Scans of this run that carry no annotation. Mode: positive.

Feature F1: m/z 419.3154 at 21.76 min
Product m/z & Abundance \\
149.023 & 10000 \\
71.086 & 3650 \\
85.102 & 2107 \\
57.071 & 1970 \\
150.027 & 587 \\
167.034 & 140 \\
232.928 & 122 \\
377.107 & 110 \\
214.917 & 104 \\
72.090 & 102 \\

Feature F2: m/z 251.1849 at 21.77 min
Product m/z & Abundance \\
149.023 & 10000 \\
59.050 & 5127 \\
120.057 & 2476 \\
214.917 & 1918 \\
152.047 & 1487 \\
232.928 & 1337 \\
177.054 & 840 \\
150.026 & 792 \\
163.075 & 667 \\
186.922 & 667 \\

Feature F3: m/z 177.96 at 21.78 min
Product m/z & Abundance \\
149.023 & 10000 \\
150.026 & 1163 \\
128.951 & 1090 \\
59.050 & 540 \\
135.945 & 539 \\
96.961 & 355 \\
105.034 & 303 \\
161.012 & 269 \\
119.960 & 264 \\
119.002 & 262 \\

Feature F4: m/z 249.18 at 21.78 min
Product m/z & Abundance \\
161.096 & 10000 \\
118.078 & 2244 \\
184.969 & 1699 \\
150.067 & 1348 \\
160.124 & 1090 \\
162.099 & 1039 \\
176.119 & 810 \\
191.059 & 796 \\
231.101 & 629 \\
133.101 & 479 \\

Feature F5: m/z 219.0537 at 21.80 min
Product m/z & Abundance \\
191.059 & 10000 \\
147.033 & 4915 \\
154.941 & 4609 \\
173.048 & 3811 \\
172.952 & 3750 \\
219.054 & 2317 \\
136.931 & 1086 \\
165.043 & 1044 \\
129.022 & 984 \\
103.007 & 828 \\

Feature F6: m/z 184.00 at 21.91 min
Product m/z & Abundance \\
84.960 & 10000 \\
125.986 & 4155 \\
102.971 & 2788 \\
113.964 & 2646 \\
69.034 & 2372 \\
143.997 & 1142 \\
141.958 & 742 \\
83.050 & 663 \\
120.981 & 657 \\
98.984 & 642 \\

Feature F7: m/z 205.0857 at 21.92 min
Product m/z & Abundance \\
149.023 & 10000 \\
163.027 & 1633 \\
163.940 & 1497 \\
145.017 & 1349 \\
187.081 & 1107 \\
131.019 & 751 \\
57.071 & 663 \\
150.026 & 654 \\
128.951 & 615 \\
177.079 & 589 \\

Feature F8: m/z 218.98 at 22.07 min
Product m/z & Abundance \\
191.059 & 10000 \\
154.941 & 5049 \\
147.033 & 4978 \\
172.952 & 4121 \\
173.048 & 4087 \\
136.931 & 1261 \\
129.022 & 1141 \\
103.007 & 844 \\
165.043 & 830 \\
209.069 & 677 \\

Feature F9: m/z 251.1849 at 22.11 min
Product m/z & Abundance \\
149.023 & 10000 \\
59.050 & 5386 \\
120.057 & 1992 \\
152.047 & 1290 \\
214.917 & 1262 \\
177.054 & 907 \\
232.928 & 830 \\
163.075 & 655 \\
150.026 & 625 \\
162.099 & 541 \\

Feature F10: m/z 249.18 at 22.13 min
Product m/z & Abundance \\
161.096 & 10000 \\
118.078 & 2229 \\
184.969 & 2013 \\
150.067 & 1276 \\
162.099 & 1157 \\
160.124 & 1121 \\
191.059 & 872 \\
176.119 & 871 \\
231.101 & 734 \\
179.990 & 545 \\

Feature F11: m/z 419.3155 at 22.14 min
Product m/z & Abundance \\
149.023 & 10000 \\
71.086 & 3689 \\
57.071 & 1891 \\
85.102 & 1825 \\
150.026 & 491 \\
214.917 & 366 \\
232.927 & 256 \\
326.982 & 130 \\

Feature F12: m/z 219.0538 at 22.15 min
Product m/z & Abundance \\
191.059 & 10000 \\
154.941 & 5034 \\
147.033 & 4988 \\
172.952 & 3906 \\
173.048 & 3794 \\
219.054 & 2299 \\
136.931 & 1283 \\
129.022 & 1034 \\
165.043 & 906 \\
209.069 & 815 \\

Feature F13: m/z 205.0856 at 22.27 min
Product m/z & Abundance \\
149.023 & 10000 \\
163.027 & 1512 \\
145.017 & 1448 \\
163.940 & 1337 \\
187.081 & 1056 \\
131.019 & 679 \\
57.071 & 656 \\
150.026 & 630 \\
119.002 & 598 \\
128.951 & 593 \\

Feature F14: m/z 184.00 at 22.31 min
Product m/z & Abundance \\
84.960 & 10000 \\
125.986 & 3884 \\
102.971 & 2715 \\
113.964 & 2258 \\
69.034 & 2091 \\
143.997 & 1147 \\
141.958 & 665 \\
98.984 & 603 \\
83.050 & 589 \\
120.981 & 589 \\

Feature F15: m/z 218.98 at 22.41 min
Product m/z & Abundance \\
191.059 & 10000 \\
154.941 & 5273 \\
147.033 & 4868 \\
172.952 & 4331 \\
173.048 & 4114 \\
136.931 & 1328 \\
129.022 & 1059 \\
103.007 & 837 \\
165.043 & 751 \\
209.069 & 701 \\

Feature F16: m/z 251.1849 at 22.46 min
Product m/z & Abundance \\
149.023 & 10000 \\
59.050 & 6763 \\
120.057 & 2115 \\
152.047 & 1522 \\
214.917 & 1465 \\
232.928 & 1001 \\
177.054 & 830 \\
150.027 & 738 \\
162.099 & 651 \\
163.075 & 622 \\

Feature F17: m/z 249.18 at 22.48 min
Product m/z & Abundance \\
161.096 & 10000 \\
118.078 & 2145 \\
184.969 & 1869 \\
150.067 & 1287 \\
162.099 & 1009 \\
160.124 & 981 \\
176.119 & 812 \\
191.059 & 737 \\
231.101 & 663 \\
203.106 & 468 \\

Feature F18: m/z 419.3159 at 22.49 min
Product m/z & Abundance \\
149.023 & 10000 \\
71.086 & 3452 \\
57.071 & 1841 \\
85.102 & 1826 \\
150.026 & 555 \\
214.917 & 319 \\
326.983 & 215 \\
232.928 & 214 \\
378.109 & 122 \\

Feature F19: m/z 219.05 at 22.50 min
Product m/z & Abundance \\
191.059 & 10000 \\
147.033 & 4836 \\
154.941 & 4780 \\
172.952 & 3994 \\
173.048 & 3799 \\
219.054 & 2249 \\
136.931 & 1246 \\
129.022 & 972 \\
103.007 & 926 \\
165.043 & 883 \\

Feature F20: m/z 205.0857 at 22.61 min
Product m/z & Abundance \\
149.023 & 10000 \\
163.027 & 1598 \\
145.017 & 1256 \\
163.940 & 1245 \\
187.081 & 841 \\
57.071 & 766 \\
150.026 & 676 \\
119.002 & 543 \\
131.019 & 535 \\
177.079 & 485 \\

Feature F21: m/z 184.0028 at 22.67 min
Product m/z & Abundance \\
84.960 & 10000 \\
125.986 & 4080 \\
102.971 & 2937 \\
69.034 & 2412 \\
113.964 & 2263 \\
143.997 & 1182 \\
141.958 & 676 \\
120.981 & 663 \\
98.984 & 621 \\
83.050 & 618 \\

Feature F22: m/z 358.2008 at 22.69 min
Product m/z & Abundance \\
91.055 & 10000 \\
149.023 & 7671 \\
341.093 & 6812 \\
115.039 & 5454 \\
87.045 & 4619 \\
289.044 & 3472 \\
271.034 & 2642 \\
196.952 & 2496 \\
214.963 & 1376 \\
250.188 & 1241 \\

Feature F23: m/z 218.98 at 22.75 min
Product m/z & Abundance \\
191.059 & 10000 \\
154.941 & 5903 \\
147.033 & 4980 \\
172.952 & 4653 \\
173.048 & 3965 \\
136.931 & 1377 \\
129.022 & 1132 \\
165.043 & 922 \\
103.007 & 782 \\
209.069 & 677 \\

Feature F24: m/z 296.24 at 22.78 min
Product m/z & Abundance \\
214.917 & 10000 \\
232.928 & 6030 \\
59.050 & 4644 \\
186.922 & 1699 \\
255.030 & 1355 \\
154.941 & 1196 \\
250.938 & 979 \\
117.091 & 975 \\
172.952 & 931 \\
204.933 & 789 \\

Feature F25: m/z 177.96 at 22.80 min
Product m/z & Abundance \\
149.023 & 10000 \\
150.026 & 1187 \\
128.951 & 1075 \\
59.050 & 475 \\
135.945 & 429 \\
119.961 & 305 \\
96.961 & 284 \\
161.012 & 258 \\
84.960 & 254 \\
105.034 & 254 \\

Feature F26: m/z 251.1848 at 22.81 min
Product m/z & Abundance \\
149.023 & 10000 \\
59.050 & 8193 \\
120.057 & 2245 \\
214.917 & 1592 \\
152.047 & 1157 \\
232.928 & 981 \\
177.054 & 928 \\
150.026 & 773 \\
162.099 & 626 \\
163.075 & 616 \\

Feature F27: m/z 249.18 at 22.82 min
Product m/z & Abundance \\
161.096 & 10000 \\
118.078 & 2139 \\
184.969 & 1545 \\
150.067 & 1282 \\
160.124 & 1138 \\
162.099 & 989 \\
191.059 & 884 \\
176.119 & 727 \\
231.101 & 629 \\
203.106 & 536 \\

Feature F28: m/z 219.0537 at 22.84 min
Product m/z & Abundance \\
191.059 & 10000 \\
154.941 & 5688 \\
147.033 & 5044 \\
172.952 & 4661 \\
173.048 & 3638 \\
219.054 & 2385 \\
136.931 & 1311 \\
129.022 & 1148 \\
165.043 & 920 \\
103.007 & 884 \\

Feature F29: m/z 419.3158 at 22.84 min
Product m/z & Abundance \\
149.023 & 10000 \\
71.086 & 3672 \\
57.071 & 1959 \\
85.102 & 1842 \\
150.026 & 663 \\
214.917 & 360 \\
232.928 & 305 \\
378.109 & 234 \\
377.106 & 114 \\
148.864 & 105 \\

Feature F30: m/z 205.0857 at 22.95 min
Product m/z & Abundance \\
149.023 & 10000 \\
163.027 & 1449 \\
163.940 & 1208 \\
145.017 & 1194 \\
187.081 & 903 \\
57.071 & 732 \\
131.019 & 707 \\
150.026 & 646 \\
119.002 & 562 \\
177.079 & 506 \\

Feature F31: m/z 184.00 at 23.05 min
Product m/z & Abundance \\
84.960 & 10000 \\
125.986 & 4033 \\
102.971 & 2717 \\
113.964 & 2385 \\
69.034 & 2135 \\
143.997 & 1177 \\
141.958 & 714 \\
120.981 & 654 \\
98.984 & 638 \\
119.960 & 579 \\

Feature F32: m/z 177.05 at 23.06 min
Product m/z & Abundance \\
149.023 & 10000 \\
128.951 & 1351 \\
150.026 & 734 \\
135.945 & 671 \\
96.961 & 438 \\
59.050 & 366 \\
114.972 & 318 \\
158.961 & 270 \\
106.992 & 266 \\
107.951 & 254 \\

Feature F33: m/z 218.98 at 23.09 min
Product m/z & Abundance \\
191.059 & 10000 \\
154.941 & 5996 \\
172.952 & 4829 \\
147.033 & 4780 \\
173.048 & 4092 \\
136.931 & 1532 \\
129.022 & 1127 \\
165.043 & 969 \\
103.007 & 754 \\
209.069 & 724 \\

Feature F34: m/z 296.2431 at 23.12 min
Product m/z & Abundance \\
214.917 & 10000 \\
232.928 & 5776 \\
59.050 & 4426 \\
186.922 & 1814 \\
255.030 & 1270 \\
250.938 & 1003 \\
154.941 & 998 \\
172.952 & 906 \\
117.091 & 867 \\
204.933 & 791 \\

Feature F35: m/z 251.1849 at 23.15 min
Product m/z & Abundance \\
149.023 & 10000 \\
59.050 & 8833 \\
120.057 & 2100 \\
152.047 & 1389 \\
214.917 & 967 \\
150.026 & 848 \\
177.054 & 780 \\
117.091 & 630 \\
162.099 & 623 \\
232.928 & 605 \\

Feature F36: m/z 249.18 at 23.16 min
Product m/z & Abundance \\
161.096 & 10000 \\
118.078 & 2201 \\
184.969 & 2020 \\
150.067 & 1172 \\
160.124 & 1108 \\
162.099 & 892 \\
176.119 & 842 \\
231.101 & 800 \\
191.059 & 773 \\
203.106 & 475 \\

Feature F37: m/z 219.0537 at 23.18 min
Product m/z & Abundance \\
191.059 & 10000 \\
154.941 & 5771 \\
172.952 & 4966 \\
147.033 & 4797 \\
173.048 & 3740 \\
219.054 & 2250 \\
136.931 & 1665 \\
129.022 & 1027 \\
103.007 & 889 \\
165.043 & 869 \\

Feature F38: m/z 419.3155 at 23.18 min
Product m/z & Abundance \\
149.023 & 10000 \\
71.086 & 3687 \\
85.102 & 2129 \\
57.071 & 2040 \\
150.026 & 578 \\
214.917 & 234 \\
72.090 & 119 \\
167.034 & 116 \\
232.928 & 107 \\
378.111 & 104 \\

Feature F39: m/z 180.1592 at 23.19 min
Product m/z & Abundance \\
56.966 & 10000 \\
97.992 & 7417 \\
116.002 & 1432 \\
105.034 & 1327 \\
163.028 & 835 \\
116.986 & 674 \\
111.969 & 655 \\
89.060 & 654 \\
98.976 & 606 \\
145.017 & 551 \\

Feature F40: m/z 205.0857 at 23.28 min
Product m/z & Abundance \\
149.023 & 10000 \\
163.027 & 1643 \\
163.940 & 1509 \\
145.017 & 1406 \\
187.081 & 873 \\
57.071 & 712 \\
150.026 & 661 \\
131.019 & 594 \\
119.002 & 580 \\
177.079 & 555 \\

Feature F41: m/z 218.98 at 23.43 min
Product m/z & Abundance \\
191.059 & 10000 \\
154.941 & 5767 \\
147.033 & 5137 \\
172.952 & 4763 \\
173.048 & 4338 \\
136.931 & 1388 \\
129.022 & 1060 \\
103.007 & 906 \\
165.043 & 879 \\
209.069 & 663 \\

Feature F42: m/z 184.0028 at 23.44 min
Product m/z & Abundance \\
84.960 & 10000 \\
125.986 & 4126 \\
102.970 & 3054 \\
113.964 & 2312 \\
69.034 & 2112 \\
143.997 & 1213 \\
120.981 & 703 \\
141.958 & 661 \\
119.960 & 621 \\
98.984 & 611 \\

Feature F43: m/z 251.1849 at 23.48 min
Product m/z & Abundance \\
59.050 & 10000 \\
149.023 & 9878 \\
120.057 & 1947 \\
152.047 & 1175 \\
214.917 & 1171 \\
177.054 & 840 \\
232.928 & 810 \\
117.091 & 778 \\
150.026 & 748 \\
191.059 & 676 \\

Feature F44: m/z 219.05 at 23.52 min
Product m/z & Abundance \\
191.059 & 10000 \\
154.941 & 5962 \\
147.033 & 4934 \\
172.952 & 4788 \\
173.048 & 4211 \\
219.054 & 2313 \\
136.931 & 1484 \\
129.022 & 1216 \\
103.007 & 949 \\
165.043 & 913 \\

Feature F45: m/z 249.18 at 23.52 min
Product m/z & Abundance \\
161.096 & 10000 \\
118.078 & 2031 \\
184.969 & 1871 \\
150.067 & 1133 \\
162.099 & 1121 \\
160.124 & 947 \\
191.059 & 853 \\
176.119 & 775 \\
231.101 & 596 \\
203.106 & 529 \\

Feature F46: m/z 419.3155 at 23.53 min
Product m/z & Abundance \\
149.023 & 10000 \\
71.086 & 3516 \\
85.102 & 1971 \\
57.071 & 1924 \\
150.026 & 643 \\
214.917 & 369 \\
232.928 & 216 \\
378.110 & 206 \\
72.090 & 112 \\

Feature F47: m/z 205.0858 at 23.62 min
Product m/z & Abundance \\
149.023 & 10000 \\
163.027 & 1602 \\
145.017 & 1401 \\
163.940 & 1019 \\
187.081 & 677 \\
57.071 & 667 \\
119.002 & 568 \\
150.026 & 545 \\
177.079 & 491 \\
133.007 & 480 \\

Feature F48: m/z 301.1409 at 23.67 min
Product m/z & Abundance \\
269.044 & 10000 \\
301.140 & 4868 \\
218.910 & 3982 \\
119.049 & 3894 \\
237.908 & 3713 \\
241.158 & 3430 \\
220.049 & 3259 \\
219.897 & 2937 \\
283.060 & 2786 \\
236.940 & 2571 \\

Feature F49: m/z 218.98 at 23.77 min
Product m/z & Abundance \\
191.059 & 10000 \\
154.941 & 6050 \\
147.033 & 5239 \\
172.952 & 4585 \\
173.048 & 4407 \\
136.931 & 1415 \\
129.022 & 1256 \\
103.007 & 931 \\
165.043 & 837 \\
209.069 & 649 \\

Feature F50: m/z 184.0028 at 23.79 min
Product m/z & Abundance \\
84.960 & 10000 \\
125.986 & 3987 \\
102.970 & 2681 \\
113.964 & 2125 \\
69.034 & 1835 \\
143.997 & 1175 \\
119.960 & 662 \\
98.984 & 656 \\
141.958 & 645 \\
120.981 & 620 \\

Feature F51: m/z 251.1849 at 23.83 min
Product m/z & Abundance \\
59.050 & 10000 \\
149.023 & 9238 \\
120.057 & 1963 \\
152.047 & 1139 \\
214.917 & 786 \\
177.054 & 772 \\
150.026 & 724 \\
117.091 & 578 \\
163.075 & 530 \\
162.099 & 509 \\

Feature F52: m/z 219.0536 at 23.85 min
Product m/z & Abundance \\
191.059 & 10000 \\
154.941 & 6108 \\
147.033 & 5068 \\
172.952 & 4741 \\
173.048 & 3823 \\
219.054 & 2268 \\
136.931 & 1749 \\
129.022 & 965 \\
165.043 & 948 \\
209.069 & 824 \\

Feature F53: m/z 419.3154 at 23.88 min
Product m/z & Abundance \\
149.023 & 10000 \\
71.086 & 4165 \\
57.071 & 2184 \\
85.102 & 1786 \\
150.026 & 856 \\
378.110 & 282 \\
214.917 & 262 \\
167.034 & 241 \\
396.121 & 230 \\
58.074 & 102 \\

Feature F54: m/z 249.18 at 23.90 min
Product m/z & Abundance \\
161.096 & 10000 \\
118.078 & 2312 \\
184.969 & 1763 \\
150.067 & 1278 \\
160.124 & 1111 \\
162.099 & 1012 \\
191.059 & 793 \\
176.119 & 739 \\
203.106 & 623 \\
231.101 & 545 \\

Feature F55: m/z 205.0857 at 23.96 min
Product m/z & Abundance \\
149.023 & 10000 \\
163.027 & 1771 \\
145.017 & 1288 \\
163.940 & 1215 \\
187.081 & 756 \\
119.002 & 688 \\
57.071 & 619 \\
150.026 & 595 \\
131.019 & 579 \\
128.951 & 541 \\

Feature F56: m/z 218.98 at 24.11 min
Product m/z & Abundance \\
191.059 & 10000 \\
147.033 & 5205 \\
154.941 & 5195 \\
173.048 & 4165 \\
172.952 & 4031 \\
136.931 & 1281 \\
129.022 & 1036 \\
103.007 & 814 \\
165.043 & 796 \\
209.069 & 632 \\

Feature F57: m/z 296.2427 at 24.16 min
Product m/z & Abundance \\
214.917 & 10000 \\
59.050 & 6636 \\
232.928 & 6162 \\
186.922 & 1926 \\
255.030 & 1406 \\
117.091 & 1277 \\
154.941 & 1176 \\
251.185 & 1041 \\
250.938 & 947 \\
204.933 & 924 \\

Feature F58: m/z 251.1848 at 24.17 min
Product m/z & Abundance \\
59.050 & 10000 \\
149.023 & 8330 \\
120.057 & 1677 \\
152.046 & 986 \\
117.091 & 729 \\
177.054 & 708 \\
214.917 & 668 \\
150.026 & 662 \\
232.927 & 565 \\
191.058 & 496 \\

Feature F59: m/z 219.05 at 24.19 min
Product m/z & Abundance \\
191.059 & 10000 \\
154.941 & 5288 \\
147.033 & 5024 \\
172.952 & 3921 \\
173.048 & 3398 \\
219.054 & 2311 \\
136.931 & 1381 \\
165.043 & 1026 \\
129.022 & 1015 \\
103.007 & 835 \\

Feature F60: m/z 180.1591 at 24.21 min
Product m/z & Abundance \\
56.966 & 10000 \\
97.992 & 7202 \\
105.034 & 1462 \\
116.002 & 1306 \\
163.028 & 891 \\
116.986 & 759 \\
89.060 & 754 \\
145.017 & 723 \\
111.969 & 686 \\
98.976 & 662 \\

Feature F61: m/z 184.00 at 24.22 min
Product m/z & Abundance \\
84.960 & 10000 \\
125.986 & 4231 \\
102.971 & 2927 \\
113.964 & 1931 \\
69.034 & 1794 \\
143.997 & 1149 \\
141.958 & 610 \\
120.981 & 599 \\
98.984 & 536 \\
119.960 & 509 \\

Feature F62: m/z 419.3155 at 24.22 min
Product m/z & Abundance \\
149.023 & 10000 \\
71.086 & 3801 \\
85.102 & 1737 \\
57.071 & 1622 \\
150.026 & 684 \\
378.110 & 633 \\
214.917 & 344 \\
232.928 & 287 \\
396.120 & 243 \\
118.086 & 229 \\

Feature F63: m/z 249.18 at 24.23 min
Product m/z & Abundance \\
161.096 & 10000 \\
118.078 & 2144 \\
184.969 & 1852 \\
150.067 & 1185 \\
162.099 & 1125 \\
160.124 & 1027 \\
176.119 & 800 \\
191.059 & 786 \\
231.101 & 728 \\
202.980 & 481 \\

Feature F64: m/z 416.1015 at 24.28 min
Product m/z & Abundance \\
393.085 & 10000 \\
84.960 & 7954 \\
349.094 & 6914 \\
285.079 & 4854 \\
259.100 & 4331 \\
375.075 & 3506 \\
331.084 & 3491 \\
303.090 & 3035 \\
329.068 & 2849 \\
411.096 & 2209 \\

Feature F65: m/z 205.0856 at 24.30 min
Product m/z & Abundance \\
149.023 & 10000 \\
163.028 & 1716 \\
145.017 & 1321 \\
163.940 & 1259 \\
57.071 & 641 \\
187.082 & 576 \\
150.027 & 575 \\
119.002 & 544 \\
177.079 & 507 \\
128.951 & 446 \\

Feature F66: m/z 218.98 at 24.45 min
Product m/z & Abundance \\
191.059 & 10000 \\
154.941 & 5752 \\
147.033 & 4868 \\
172.952 & 4429 \\
173.048 & 4241 \\
136.931 & 1311 \\
129.022 & 1154 \\
165.043 & 853 \\
103.007 & 826 \\
209.069 & 581 \\

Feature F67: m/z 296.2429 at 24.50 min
Product m/z & Abundance \\
214.917 & 10000 \\
59.050 & 6323 \\
232.928 & 5776 \\
186.922 & 2045 \\
117.091 & 1382 \\
255.030 & 1220 \\
251.185 & 959 \\
154.941 & 950 \\
250.938 & 894 \\
204.933 & 818 \\

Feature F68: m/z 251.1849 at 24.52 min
Product m/z & Abundance \\
59.050 & 10000 \\
149.023 & 7402 \\
120.057 & 1416 \\
152.047 & 895 \\
117.091 & 746 \\
177.054 & 674 \\
150.026 & 595 \\
214.917 & 523 \\
162.099 & 459 \\
163.075 & 399 \\

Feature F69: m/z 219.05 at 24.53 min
Product m/z & Abundance \\
191.059 & 10000 \\
154.941 & 5869 \\
172.952 & 4778 \\
147.033 & 4722 \\
173.048 & 3459 \\
219.054 & 2285 \\
136.931 & 1437 \\
165.043 & 905 \\
129.022 & 876 \\
103.007 & 815 \\

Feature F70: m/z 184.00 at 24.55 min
Product m/z & Abundance \\
84.960 & 10000 \\
125.986 & 3921 \\
102.970 & 2942 \\
113.964 & 2087 \\
69.034 & 1853 \\
143.997 & 1101 \\
98.984 & 686 \\
120.981 & 637 \\
119.960 & 620 \\
141.958 & 601 \\

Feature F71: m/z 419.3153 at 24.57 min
Product m/z & Abundance \\
149.023 & 10000 \\
71.086 & 3411 \\
85.102 & 2053 \\
57.071 & 1597 \\
118.086 & 922 \\
150.026 & 595 \\
214.917 & 422 \\
232.928 & 227 \\
378.110 & 226 \\
167.034 & 203 \\

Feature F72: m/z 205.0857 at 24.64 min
Product m/z & Abundance \\
149.023 & 10000 \\
163.027 & 1676 \\
145.017 & 1416 \\
163.940 & 1072 \\
187.081 & 739 \\
57.071 & 738 \\
150.026 & 652 \\
119.002 & 585 \\
131.019 & 511 \\
177.079 & 497 \\

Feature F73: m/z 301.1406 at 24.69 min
Product m/z & Abundance \\
215.106 & 10000 \\
269.044 & 7139 \\
285.184 & 6621 \\
301.140 & 3960 \\
119.049 & 3464 \\
220.048 & 2891 \\
236.940 & 2869 \\
218.910 & 2847 \\
241.158 & 2427 \\
237.908 & 2380 \\

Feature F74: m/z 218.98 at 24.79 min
Product m/z & Abundance \\
191.059 & 10000 \\
154.941 & 6025 \\
147.033 & 4824 \\
172.952 & 4746 \\
173.048 & 3831 \\
136.931 & 1503 \\
129.022 & 1101 \\
103.007 & 852 \\
165.043 & 732 \\
209.069 & 649 \\

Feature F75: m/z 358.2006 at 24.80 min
Product m/z & Abundance \\
91.055 & 10000 \\
149.023 & 7207 \\
341.093 & 4880 \\
115.039 & 4778 \\
87.045 & 3906 \\
289.044 & 3423 \\
271.034 & 2001 \\
250.188 & 1299 \\
196.952 & 1146 \\
57.071 & 1069 \\

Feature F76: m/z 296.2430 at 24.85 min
Product m/z & Abundance \\
214.917 & 10000 \\
59.050 & 7773 \\
232.928 & 5630 \\
186.922 & 1884 \\
117.091 & 1600 \\
255.030 & 1168 \\
154.941 & 1080 \\
251.185 & 1077 \\
204.933 & 959 \\
250.938 & 881 \\

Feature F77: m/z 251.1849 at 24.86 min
Product m/z & Abundance \\
59.050 & 10000 \\
149.023 & 5981 \\
120.057 & 1080 \\
214.917 & 804 \\
117.091 & 737 \\
152.047 & 648 \\
232.928 & 565 \\
177.022 & 558 \\
177.054 & 461 \\
150.026 & 456 \\

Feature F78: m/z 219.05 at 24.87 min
Product m/z & Abundance \\
191.059 & 10000 \\
154.941 & 5249 \\
147.033 & 5039 \\
172.952 & 3950 \\
173.048 & 3701 \\
219.054 & 2332 \\
136.931 & 1353 \\
165.043 & 959 \\
129.022 & 904 \\
103.007 & 765 \\

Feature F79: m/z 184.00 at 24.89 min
Product m/z & Abundance \\
84.960 & 10000 \\
125.986 & 3933 \\
102.970 & 2727 \\
113.964 & 2023 \\
69.034 & 1726 \\
143.997 & 1110 \\
98.984 & 716 \\
141.958 & 609 \\
119.960 & 597 \\
120.981 & 576 \\

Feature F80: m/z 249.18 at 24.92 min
Product m/z & Abundance \\
161.096 & 10000 \\
118.078 & 2144 \\
184.969 & 1910 \\
150.067 & 1459 \\
160.124 & 1092 \\
162.099 & 989 \\
191.059 & 866 \\
176.119 & 816 \\
115.075 & 687 \\
231.101 & 613 \\

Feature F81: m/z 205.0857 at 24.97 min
Product m/z & Abundance \\
149.023 & 10000 \\
163.027 & 1674 \\
145.017 & 1362 \\
163.940 & 1217 \\
187.081 & 741 \\
57.071 & 707 \\
150.026 & 681 \\
177.079 & 656 \\
119.002 & 641 \\
131.019 & 614 \\

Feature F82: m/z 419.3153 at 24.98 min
Product m/z & Abundance \\
149.023 & 10000 \\
71.086 & 4158 \\
57.071 & 2072 \\
85.102 & 1726 \\
150.026 & 807 \\
214.917 & 416 \\
232.928 & 320 \\
118.086 & 141 \\
72.090 & 114 \\
167.034 & 103 \\

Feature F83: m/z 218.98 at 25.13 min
Product m/z & Abundance \\
191.059 & 10000 \\
154.941 & 6387 \\
172.952 & 5322 \\
147.033 & 5063 \\
173.048 & 3950 \\
136.931 & 1541 \\
129.022 & 1092 \\
103.007 & 919 \\
165.043 & 849 \\
209.069 & 728 \\

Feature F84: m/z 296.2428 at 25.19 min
Product m/z & Abundance \\
214.917 & 10000 \\
59.050 & 9185 \\
232.928 & 5840 \\
186.922 & 1986 \\
117.091 & 1973 \\
255.030 & 1237 \\
251.185 & 1205 \\
154.941 & 1088 \\
250.938 & 954 \\
172.952 & 849 \\

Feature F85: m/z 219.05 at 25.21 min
Product m/z & Abundance \\
191.059 & 10000 \\
154.941 & 5576 \\
147.033 & 4700 \\
172.952 & 4519 \\
173.048 & 3672 \\
219.054 & 2174 \\
136.931 & 1329 \\
129.022 & 1019 \\
165.043 & 945 \\
103.007 & 811 \\

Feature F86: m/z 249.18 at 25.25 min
Product m/z & Abundance \\
161.096 & 10000 \\
118.078 & 2219 \\
184.969 & 1846 \\
150.067 & 1348 \\
162.099 & 1094 \\
191.059 & 1048 \\
160.124 & 1032 \\
176.119 & 870 \\
59.050 & 679 \\
231.101 & 612 \\

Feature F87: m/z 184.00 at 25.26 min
Product m/z & Abundance \\
84.960 & 10000 \\
125.986 & 3884 \\
102.970 & 2603 \\
113.964 & 1980 \\
69.034 & 1819 \\
143.997 & 1190 \\
98.984 & 653 \\
141.958 & 648 \\
119.960 & 619 \\
119.002 & 576 \\

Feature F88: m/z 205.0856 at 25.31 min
Product m/z & Abundance \\
149.023 & 10000 \\
163.027 & 1720 \\
145.017 & 1293 \\
163.940 & 959 \\
150.026 & 724 \\
57.071 & 667 \\
187.081 & 568 \\
119.002 & 521 \\
177.079 & 467 \\
100.991 & 438 \\

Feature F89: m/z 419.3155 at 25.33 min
Product m/z & Abundance \\
149.023 & 10000 \\
71.086 & 3621 \\
57.071 & 1848 \\
85.102 & 1842 \\
150.026 & 577 \\
214.918 & 390 \\
118.086 & 266 \\
291.778 & 125 \\
232.928 & 124 \\

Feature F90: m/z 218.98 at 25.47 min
Product m/z & Abundance \\
191.059 & 10000 \\
154.941 & 6680 \\
172.952 & 5669 \\
147.033 & 4846 \\
173.048 & 3884 \\
136.931 & 1536 \\
129.022 & 1053 \\
165.043 & 833 \\
103.007 & 767 \\
209.069 & 624 \\

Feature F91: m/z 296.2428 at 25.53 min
Product m/z & Abundance \\
214.917 & 10000 \\
59.050 & 9653 \\
232.928 & 6172 \\
117.091 & 1990 \\
186.922 & 1816 \\
251.185 & 1483 \\
255.030 & 1100 \\
250.938 & 995 \\
154.941 & 966 \\
204.933 & 930 \\

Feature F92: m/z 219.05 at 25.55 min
Product m/z & Abundance \\
191.059 & 10000 \\
154.941 & 6074 \\
172.952 & 5098 \\
147.033 & 4905 \\
173.048 & 3601 \\
219.054 & 2277 \\
136.931 & 1531 \\
129.022 & 1026 \\
165.043 & 970 \\
103.007 & 841 \\

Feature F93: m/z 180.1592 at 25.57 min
Product m/z & Abundance \\
56.966 & 10000 \\
97.992 & 6885 \\
116.002 & 1282 \\
105.034 & 1045 \\
163.028 & 763 \\
116.986 & 682 \\
89.060 & 650 \\
98.976 & 612 \\
145.017 & 565 \\
111.969 & 525 \\

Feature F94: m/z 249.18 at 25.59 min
Product m/z & Abundance \\
161.096 & 10000 \\
118.078 & 2090 \\
184.969 & 1927 \\
150.067 & 1295 \\
160.124 & 1053 \\
162.099 & 1006 \\
191.059 & 948 \\
176.119 & 772 \\
203.106 & 543 \\
231.101 & 507 \\

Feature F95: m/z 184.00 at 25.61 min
Product m/z & Abundance \\
84.960 & 10000 \\
125.986 & 4055 \\
102.971 & 2673 \\
113.964 & 1984 \\
69.034 & 1809 \\
143.997 & 1131 \\
120.981 & 654 \\
98.985 & 652 \\
141.958 & 627 \\
119.961 & 599 \\

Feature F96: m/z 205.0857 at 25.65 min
Product m/z & Abundance \\
149.023 & 10000 \\
163.027 & 1842 \\
145.017 & 1542 \\
163.940 & 1185 \\
187.081 & 859 \\
57.071 & 763 \\
119.002 & 690 \\
150.026 & 665 \\
177.079 & 643 \\
131.019 & 590 \\

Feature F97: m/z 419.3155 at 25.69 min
Product m/z & Abundance \\
149.023 & 10000 \\
71.086 & 3577 \\
85.102 & 1824 \\
57.071 & 1758 \\
150.026 & 669 \\
214.917 & 326 \\
232.928 & 123 \\

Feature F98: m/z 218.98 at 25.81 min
Product m/z & Abundance \\
191.059 & 10000 \\
154.941 & 6362 \\
172.952 & 5400 \\
147.033 & 5088 \\
173.048 & 4121 \\
136.931 & 1309 \\
129.022 & 1110 \\
103.007 & 898 \\
165.043 & 875 \\
209.069 & 671 \\

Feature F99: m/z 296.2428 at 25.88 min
Product m/z & Abundance \\
59.050 & 10000 \\
214.917 & 9653 \\
232.928 & 5601 \\
117.091 & 2048 \\
186.922 & 1852 \\
251.185 & 1444 \\
255.030 & 1105 \\
154.941 & 927 \\
204.933 & 920 \\
250.938 & 912 \\

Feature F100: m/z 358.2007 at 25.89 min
Product m/z & Abundance \\
91.055 & 10000 \\
149.023 & 7588 \\
341.093 & 7178 \\
115.039 & 6968 \\
87.044 & 5742 \\
289.044 & 4136 \\
196.952 & 2324 \\
250.188 & 2054 \\
271.034 & 1971 \\
342.097 & 1416 \\

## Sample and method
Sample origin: Aspergillus wentii
Instrument: Q Exactive
Study: FAC-MS A terreus
Repository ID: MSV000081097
